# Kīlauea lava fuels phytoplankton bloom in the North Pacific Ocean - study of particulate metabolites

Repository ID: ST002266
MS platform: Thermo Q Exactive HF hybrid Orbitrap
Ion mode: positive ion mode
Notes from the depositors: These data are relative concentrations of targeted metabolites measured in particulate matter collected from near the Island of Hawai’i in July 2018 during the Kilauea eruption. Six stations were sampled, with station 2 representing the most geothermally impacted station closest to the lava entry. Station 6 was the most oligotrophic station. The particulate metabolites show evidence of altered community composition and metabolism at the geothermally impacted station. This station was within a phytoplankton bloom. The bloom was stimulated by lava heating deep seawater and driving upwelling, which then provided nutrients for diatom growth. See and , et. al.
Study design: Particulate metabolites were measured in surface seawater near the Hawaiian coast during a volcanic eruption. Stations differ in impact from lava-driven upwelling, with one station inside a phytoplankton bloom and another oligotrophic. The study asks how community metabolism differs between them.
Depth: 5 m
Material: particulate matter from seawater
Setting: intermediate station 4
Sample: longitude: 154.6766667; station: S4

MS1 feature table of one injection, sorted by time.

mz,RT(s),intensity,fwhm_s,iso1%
369.051,48,3.5e5,4,-
166.916,48,3.3e5,9,-
265.131,48,3.2e5,3,-
96.045,48,2.7e5,3,-
139.052,48,1.8e5,3,-
428.674,48,1.6e5,3,-
504.701,48,1.6e5,3,-
284.832,48,1.6e5,6,-
454.774,48,1.4e5,3,-
214.836,48,1.3e5,2,-
118.992,48,1.1e5,6,-
94.066,48,7.4e5,9,-
268.872,48,7.0e5,9,18
161.063,49,8.3e5,4,-
351.116,49,7.0e5,2,-
130.050,49,5.4e5,2,-
148.097,49,3.0e5,7,-
373.098,49,3.0e5,2,-
115.076,49,1.7e5,14,-
369.127,49,1.5e5,2,-
108.045,49,1.4e5,11,-
348.148,49,1.3e5,2,-
153.057,49,1.0e5,2,-
129.052,49,6.5e5,3,-
130.098,49,6.2e5,2,-
168.102,49,2.5e5,6,-
271.129,49,2.1e5,2,-
236.998,49,1.8e5,3,-
99.081,49,1.4e5,12,-
152.065,49,1.3e5,3,-
205.126,49,1.2e5,2,-
166.053,49,2.1e5,4,-
192.160,49,1.5e5,2,-
126.990,49,1.3e5,153,-
168.088,49,5.9e5,2,-
189.076,49,1.4e5,2,-
352.845,50,1.7e5,6,-
177.132,50,1.5e5,3,-
120.023,50,1.4e5,2,-
178.123,50,1.0e5,3,-
249.946,50,9.8e4,2,-
95.546,50,8.4e4,3,-
251.940,50,7.6e5,9,12
228.924,50,6.4e5,10,-
229.958,50,4.1e5,10,-
306.852,50,2.4e5,7,-
267.918,50,2.4e5,9,-
226.891,50,1.9e5,7,-
313.910,50,1.6e5,6,-
188.092,50,1.6e5,3,-
297.933,50,1.3e5,6,-
102.055,50,9.3e4,30,-
332.779,50,8.1e4,3,-
207.069,50,5.9e5,3,-
245.936,50,2.5e5,8,-
262.050,50,2.4e5,39,-
316.978,50,1.8e5,15,-
364.811,50,1.5e5,5,-
315.944,50,1.1e5,5,-
230.922,50,9.8e4,4,-
193.974,50,9.5e4,2,-
216.095,50,8.5e4,3,-
94.547,51,5.4e5,16,-
122.060,51,2.6e5,12,-
145.050,51,1.4e5,3,-
181.072,51,1.0e5,3,-
185.942,51,9.6e4,3,-
99.056,51,3.7e5,17,-
167.093,51,1.4e5,2,-
175.119,51,1.2e5,2,-
150.077,51,4.4e5,2,-
245.150,51,2.4e5,2,-
323.091,51,1.2e5,30,-
144.934,51,1.1e5,5,-
290.061,52,4.5e5,3,-
223.063,52,3.0e5,3,-
284.870,52,2.6e5,10,-
348.020,52,2.1e5,2,-
314.072,52,1.2e5,2,-
180.574,52,1.2e5,2,-
326.038,52,9.6e4,2,-
113.096,52,8.5e4,3,-
388.029,52,8.3e4,1,-
339.069,52,8.2e4,1,-
212.074,52,5.9e5,64,-
146.092,52,4.3e5,2,-
205.089,52,3.6e5,2,-
250.080,52,1.9e5,1,-
141.091,52,1.3e5,55,-
229.925,52,8.2e4,2,-
165.051,52,6.9e4,2,-
125.079,52,4.4e5,2,-
97.084,52,2.4e5,1,-
228.098,52,2.1e5,2,-
120.981,52,1.9e5,45,-
177.058,52,1.6e5,2,-
234.097,52,1.6e5,2,-
197.128,52,1.4e5,2,-
197.992,52,1.4e5,11,-
196.097,52,1.3e5,3,-
